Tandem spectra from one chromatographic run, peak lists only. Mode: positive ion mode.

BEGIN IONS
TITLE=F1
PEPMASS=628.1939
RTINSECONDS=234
73.0484 2
207.0326 6
223.0632 23
241.0733 3
266.9982 18
281.0510 18
297.0817 8
341.0181 17
355.0689 92
371.1012 100
389.1121 2
429.0882 15
445.1190 27
593.1566 8
611.1682 6
611.3230 3
628.1938 74
END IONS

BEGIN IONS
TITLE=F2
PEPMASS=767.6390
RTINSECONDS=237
117.0912 4
175.1323 7
233.1749 7
291.2154 4
483.3519 100
750.6068 35
767.6321 68
END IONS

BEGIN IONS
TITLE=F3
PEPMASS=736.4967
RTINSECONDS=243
59.0634 2
100.1136 1
149.0227 1
184.0710 5
261.1324 1
263.1159 1
279.1659 1
301.1361 1
328.0776 2
329.0068 3
329.0894 1
345.1567 1
346.3070 1
391.2756 3
393.2906 1
413.2648 28
414.2629 2
614.7010 1
673.4131 1
674.2675 1
674.3225 1
674.7587 1
676.2740 3
676.3494 3
676.4304 3
700.3272 1
736.5052 100
END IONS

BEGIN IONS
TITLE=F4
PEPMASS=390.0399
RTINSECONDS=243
88.1129 8
111.0444 4
123.1161 3
129.0572 4
131.0859 2
148.0679 4
149.0264 10
151.0445 2
271.9379 4
277.2635 4
281.2875 2
307.1416 6
311.2957 100
329.8708 9
348.9947 7
349.0638 5
349.3243 3
355.3106 18
355.3308 2
373.0839 2
373.2038 2
373.3325 48
END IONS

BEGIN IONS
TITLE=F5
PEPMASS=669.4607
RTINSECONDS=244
59.0622 2
163.1095 2
203.1412 2
219.1741 93
279.0945 7
413.2632 4
540.3092 2
596.3693 32
609.3018 3
652.3723 3
669.4675 100
END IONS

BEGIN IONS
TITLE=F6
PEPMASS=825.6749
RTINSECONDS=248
117.0911 4
175.1323 7
233.1729 6
291.2159 5
349.2592 3
541.3942 100
808.6481 35
825.6752 80
END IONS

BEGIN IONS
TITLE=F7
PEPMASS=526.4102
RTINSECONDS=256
88.1130 2
100.1131 2
133.0646 6
133.0814 2
136.0499 2
177.0911 51
256.2578 2
327.1828 18
413.2681 2
464.2645 2
473.4378 3
491.4378 1
491.4517 1
509.3918 5
509.4510 2
526.4106 100
END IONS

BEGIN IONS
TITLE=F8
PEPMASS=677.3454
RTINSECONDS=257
59.0626 8
228.0759 2
269.2190 1
287.1599 2
313.2411 2
413.2675 1
558.1616 2
585.6264 1
615.2878 1
616.1564 5
616.1913 2
617.1140 1
617.1765 44
617.2242 3
617.2501 1
675.3321 1
677.3494 100
END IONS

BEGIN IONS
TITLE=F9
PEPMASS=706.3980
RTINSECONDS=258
88.1128 19
184.0725 2
185.0790 1
315.1575 1
316.1654 2
316.1815 1
316.1952 1
370.3560 2
413.2600 4
413.2876 1
468.3639 1
586.2961 1
586.3469 1
618.1329 1
628.3053 1
643.3973 1
644.1959 1
644.3833 4
644.4187 1
646.2753 1
646.3148 1
646.3542 1
671.4717 1
675.1835 2
688.5289 1
689.4686 5
704.1454 1
706.3974 100
END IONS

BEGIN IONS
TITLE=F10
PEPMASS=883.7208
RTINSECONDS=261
117.0907 3
175.1324 7
233.1746 6
291.2157 4
349.2584 3
407.3017 2
599.4362 100
866.6921 34
883.7186 88
END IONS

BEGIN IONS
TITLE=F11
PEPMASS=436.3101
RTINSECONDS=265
71.0874 3
98.9752 2
113.1320 4
149.0227 91
167.0327 15
261.1478 7
279.1574 13
374.2723 9
376.2886 90
391.2843 100
419.3108 3
END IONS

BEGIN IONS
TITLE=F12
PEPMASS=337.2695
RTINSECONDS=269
59.0649 19
84.0814 23
127.0899 37
166.0978 32
193.1087 12
216.9466 74
235.1446 26
254.1173 66
254.1460 40
279.0902 42
279.0983 83
295.1987 100
END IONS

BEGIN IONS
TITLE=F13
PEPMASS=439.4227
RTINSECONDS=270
88.1129 3
100.1137 8
101.1158 6
102.0917 19
102.1285 100
240.1565 2
338.3447 10
374.2671 2
376.2883 11
422.3494 3
439.4279 13
END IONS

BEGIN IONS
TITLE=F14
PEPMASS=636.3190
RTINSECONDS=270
211.1460 3
223.0498 2
269.1921 3
298.9561 7
333.1569 4
335.1836 6
451.1007 7
507.1670 22
563.2165 9
563.2483 5
574.1937 3
576.2587 11
580.2161 3
591.2785 5
619.2887 100
END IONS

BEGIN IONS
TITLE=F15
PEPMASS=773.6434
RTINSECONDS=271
184.0723 3
376.2863 11
391.2854 5
435.4035 6
436.3095 100
436.4044 8
755.5444 3
773.6436 64
END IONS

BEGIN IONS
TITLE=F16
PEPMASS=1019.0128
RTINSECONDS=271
343.3518 3
344.3507 100
628.2990 2
681.6854 90
1019.0050 9
END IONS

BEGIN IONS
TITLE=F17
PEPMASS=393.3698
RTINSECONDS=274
71.0878 5
109.1016 5
113.1357 4
114.1381 2
122.0317 2
149.0229 94
150.0259 100
151.0290 50
167.0335 9
168.0362 13
169.0374 7
263.1520 3
280.1628 8
281.1643 12
393.3755 7
END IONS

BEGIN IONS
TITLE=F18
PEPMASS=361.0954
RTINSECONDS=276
57.0714 2
83.0512 1
91.0539 3
98.9784 1
117.0111 2
141.0731 2
143.0839 1
147.0181 5
159.0171 3
159.0805 4
163.0716 2
164.0791 2
179.0244 1
205.0373 2
210.9934 1
215.1416 6
221.0731 2
223.0541 17
228.9998 3
240.9897 7
241.0634 3
279.1135 9
287.0251 1
301.0448 2
305.0349 17
305.1298 2
343.0823 1
361.0965 100
END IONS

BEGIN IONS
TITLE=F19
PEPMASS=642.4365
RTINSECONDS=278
385.2946 3
456.1307 3
457.1312 2
487.3423 2
505.3523 6
511.1903 4
512.1935 9
513.1948 11
568.2519 6
569.2578 11
624.3210 3
625.3214 100
625.4113 8
642.4374 9
END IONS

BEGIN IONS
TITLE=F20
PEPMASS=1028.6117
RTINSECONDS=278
391.2855 2
509.1843 5
565.2463 9
621.3101 100
638.3368 39
1028.6147 16
END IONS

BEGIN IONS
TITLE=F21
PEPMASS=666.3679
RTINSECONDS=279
335.1790 2
433.1540 3
453.1203 3
509.1852 12
565.2463 10
621.3103 100
666.3668 83
END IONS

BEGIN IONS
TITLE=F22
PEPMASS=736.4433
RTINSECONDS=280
114.0602 1
116.1071 2
116.1435 47
510.1900 1
567.2471 1
621.3037 8
623.3201 9
676.4023 1
701.5230 2
719.3604 1
734.0985 2
736.4449 100
END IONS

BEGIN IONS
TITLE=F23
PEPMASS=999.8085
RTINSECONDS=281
117.0910 2
175.1323 4
233.1737 5
291.2164 4
349.2589 3
407.3020 2
465.3409 2
715.5189 78
982.7746 23
999.8004 100
END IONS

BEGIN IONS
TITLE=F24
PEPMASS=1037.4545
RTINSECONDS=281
399.2518 7
400.2508 4
413.2628 3
415.2918 4
416.2689 3
417.1573 12
417.3711 3
509.1785 8
565.2327 3
565.2560 3
621.3091 100
622.3130 9
639.3533 3
643.2968 6
645.2949 6
647.3096 4
1037.4647 70
END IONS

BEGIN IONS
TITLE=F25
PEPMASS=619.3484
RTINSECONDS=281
431.1389 100
509.1942 78
619.3415 57
END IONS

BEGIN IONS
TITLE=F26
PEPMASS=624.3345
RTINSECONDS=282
213.1625 3
215.1417 3
216.1448 4
223.0513 9
224.0548 11
225.0552 8
271.2054 5
272.2086 8
273.2122 7
279.1140 6
280.1185 12
281.1205 10
282.1236 4
335.1739 4
336.1807 11
337.1842 10
338.1859 5
398.0633 3
399.0648 5
435.1567 5
454.1281 9
455.1283 22
456.1314 21
510.1891 13
511.1916 61
512.1944 100
567.2521 28
568.2563 86
END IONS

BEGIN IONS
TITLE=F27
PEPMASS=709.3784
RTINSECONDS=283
88.1129 100
89.1159 26
621.3080 9
707.1526 5
END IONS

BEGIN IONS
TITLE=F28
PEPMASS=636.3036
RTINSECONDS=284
184.0693 2
219.1715 3
265.1018 7
321.1659 10
337.1631 12
433.1518 5
453.1275 5
507.1549 2
509.1594 6
509.1898 22
563.2458 2
565.2333 8
576.3381 2
619.2968 100
621.2702 13
621.3066 42
636.3071 10
END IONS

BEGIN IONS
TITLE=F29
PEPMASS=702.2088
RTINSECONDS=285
147.0658 1
207.0342 3
223.0634 9
266.9994 8
281.0506 13
297.0817 6
315.0939 3
341.0185 20
355.0713 43
371.1002 44
415.0349 2
429.0877 28
445.1194 29
463.1300 2
519.1339 2
519.1503 1
643.2919 13
644.2964 50
667.1790 9
685.1767 2
702.2118 100
END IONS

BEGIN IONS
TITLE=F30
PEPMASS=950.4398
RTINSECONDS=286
313.1352 4
329.2135 2
330.1651 4
509.1850 4
565.2509 10
621.3090 100
622.3134 3
638.3356 56
640.2803 2
643.2957 5
644.2883 3
950.4443 66
END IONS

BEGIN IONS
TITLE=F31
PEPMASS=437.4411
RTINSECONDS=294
57.0710 3
71.0878 5
88.1127 61
113.1348 3
149.0231 75
150.0257 38
167.0342 11
168.0381 5
256.9619 10
262.1598 2
276.1686 4
279.1623 7
280.1598 9
294.1758 3
303.1136 3
317.0197 2
338.3380 7
350.3454 12
377.1964 4
391.2844 10
392.2879 100
420.3181 36
420.3783 2
437.4453 60
END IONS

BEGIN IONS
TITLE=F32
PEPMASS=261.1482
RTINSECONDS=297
88.1143 30
98.9771 100
99.9792 42
124.0802 13
140.0055 57
141.0152 14
141.0457 19
159.0332 56
160.0010 5
160.0369 50
200.9680 17
201.0627 71
219.1171 24
END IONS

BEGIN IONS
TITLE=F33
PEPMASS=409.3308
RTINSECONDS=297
57.0722 3
71.0867 5
88.1133 3
113.1297 2
114.1357 4
149.0223 100
150.0261 48
151.0753 2
165.0866 3
167.0333 12
168.0369 7
191.1008 3
262.1489 4
279.1604 10
280.1646 6
293.2067 2
307.2253 7
391.2827 6
391.3154 2
391.3543 7
392.2891 89
409.3315 20
END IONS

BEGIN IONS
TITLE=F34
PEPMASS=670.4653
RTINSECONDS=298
105.0724 3
119.0843 5
119.0945 2
135.0803 3
239.2406 12
239.2685 1
281.0483 2
385.2981 24
397.2562 1
501.3476 11
501.3769 5
505.3446 8
519.3676 29
566.2024 3
625.4030 8
625.4320 7
635.5009 5
653.4081 1
653.4409 33
653.4751 30
668.3729 4
670.4631 100
END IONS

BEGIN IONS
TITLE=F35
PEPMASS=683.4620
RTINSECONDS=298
59.0627 5
413.2717 4
511.1916 1
563.2960 2
567.2574 1
610.2739 1
621.2872 1
623.3206 17
683.4620 100
END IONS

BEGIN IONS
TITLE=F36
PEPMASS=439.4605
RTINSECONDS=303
88.1135 100
102.1302 4
149.0252 7
167.0361 2
239.1452 8
240.1464 2
279.1612 5
340.3551 3
352.2134 6
352.3582 21
379.2870 8
394.3076 3
404.3725 2
421.4144 3
422.2625 7
422.3508 6
439.4633 56
END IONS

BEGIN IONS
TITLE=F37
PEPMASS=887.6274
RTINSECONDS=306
88.1128 4
177.1104 2
277.2153 4
491.2816 4
603.4093 100
870.6677 52
END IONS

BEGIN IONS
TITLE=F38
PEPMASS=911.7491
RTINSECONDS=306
117.0912 3
175.1326 7
233.1733 7
291.2162 4
349.2575 3
599.4362 98
894.7177 39
911.7469 100
END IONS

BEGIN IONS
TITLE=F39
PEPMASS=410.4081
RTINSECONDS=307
59.0619 20
71.0884 8
88.1132 7
102.1293 4
113.1369 3
114.1352 5
132.1346 5
149.0216 42
150.0251 39
151.0142 3
151.0289 19
167.0337 9
168.0378 12
180.1181 2
239.1493 4
262.9782 4
280.1590 3
306.1777 3
323.2046 3
327.1655 12
352.3636 8
392.3256 10
393.2901 100
393.3197 10
393.3716 15
410.4066 47
END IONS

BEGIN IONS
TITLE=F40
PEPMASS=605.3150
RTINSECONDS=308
59.0616 2
88.1213 1
215.1298 11
225.0635 7
279.1176 4
281.1272 3
343.0905 2
437.1051 3
437.1255 16
485.2634 5
493.1751 23
493.2094 4
501.2792 2
549.2508 21
605.3148 100
END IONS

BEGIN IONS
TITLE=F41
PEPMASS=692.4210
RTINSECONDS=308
59.0644 1
88.1134 15
184.0739 1
356.9771 1
370.3660 2
370.9937 1
413.2660 2
634.4568 2
634.4818 2
692.4195 100
END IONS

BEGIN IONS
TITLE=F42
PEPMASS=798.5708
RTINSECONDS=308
149.0225 14
167.0321 6
184.0730 16
261.1461 2
279.1568 6
391.2822 75
408.3179 3
496.3367 3
615.5032 2
780.5529 31
798.5647 100
END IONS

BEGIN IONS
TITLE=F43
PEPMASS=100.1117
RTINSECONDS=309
53.0399 4
55.0579 100
58.0698 3
83.0874 82
100.1145 98
END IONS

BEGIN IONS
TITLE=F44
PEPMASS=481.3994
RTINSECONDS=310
59.0652 21
88.0788 5
88.1133 100
89.0884 5
89.1152 85
90.1118 5
132.1450 10
174.1451 27
174.1536 11
175.1534 11
178.0912 15
256.9945 13
446.3693 35
463.4208 12
464.3663 30
END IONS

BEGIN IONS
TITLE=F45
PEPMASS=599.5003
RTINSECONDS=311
59.0587 1
81.0780 1
109.0954 1
119.0832 1
145.0977 1
175.1463 1
190.0120 3
203.1726 3
313.2769 11
367.2772 1
413.2668 3
443.3008 2
495.2559 1
558.3483 12
590.9480 4
599.4998 100
END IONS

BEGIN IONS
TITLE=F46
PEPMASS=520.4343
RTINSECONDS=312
88.1127 13
102.1289 3
108.0478 7
109.0990 2
135.1163 4
147.1133 7
149.1334 2
151.1500 3
152.0369 20
161.1310 5
175.1428 2
184.0706 6
203.1805 3
215.1790 3
229.1941 2
233.2259 2
239.2360 2
257.2277 4
259.2379 2
287.2744 4
351.2942 7
369.3518 100
502.3184 4
503.3677 6
520.4363 18
END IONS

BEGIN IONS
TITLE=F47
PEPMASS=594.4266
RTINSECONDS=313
59.0620 78
88.1146 30
89.0645 31
100.1092 18
133.0891 49
177.1139 13
184.0707 20
207.1085 13
215.2018 13
281.0541 30
283.1739 100
293.1819 10
371.1020 86
395.3008 67
409.3268 30
415.3585 12
429.0745 18
443.3371 13
445.1280 31
457.0190 32
460.3809 26
487.0523 70
531.4518 14
534.2635 14
576.4586 14
577.3798 12
577.4265 21
577.5079 21
END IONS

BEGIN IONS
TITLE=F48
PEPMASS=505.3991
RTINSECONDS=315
59.0628 38
114.0653 7
115.1244 7
149.0225 10
193.0842 6
220.9028 12
262.9647 3
505.4053 100
END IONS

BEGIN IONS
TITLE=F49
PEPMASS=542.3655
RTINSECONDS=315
88.1129 2
93.0721 1
130.0294 8
174.0188 4
180.9773 2
196.9717 3
222.9910 4
225.0050 14
225.0251 1
235.0238 4
237.0428 1
241.0061 1
253.0325 2
253.0465 3
371.2184 1
410.2833 3
437.3507 2
477.2871 5
495.2951 4
507.3375 30
524.3702 5
525.3653 3
525.4254 3
542.3664 100
END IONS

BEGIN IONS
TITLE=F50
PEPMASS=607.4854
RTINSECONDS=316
88.1119 11
217.1036 11
413.2735 6
445.3983 4
487.3225 11
547.3212 3
547.5406 9
607.4846 100
END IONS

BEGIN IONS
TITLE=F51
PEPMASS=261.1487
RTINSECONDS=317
82.9964 18
88.1121 7
98.9757 100
99.9755 38
99.9859 8
100.0204 12
139.0076 14
139.9987 23
141.0075 24
159.0326 47
159.9753 60
160.0405 8
201.0548 67
201.0968 11
219.1220 6
END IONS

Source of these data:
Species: Rattus norvegicus
Sample: sex: Male; strain: high capacity runner (HCR); treatment: untrained control; method: RP LC-QTOF; time: 14 week of age; material: plasma
Study: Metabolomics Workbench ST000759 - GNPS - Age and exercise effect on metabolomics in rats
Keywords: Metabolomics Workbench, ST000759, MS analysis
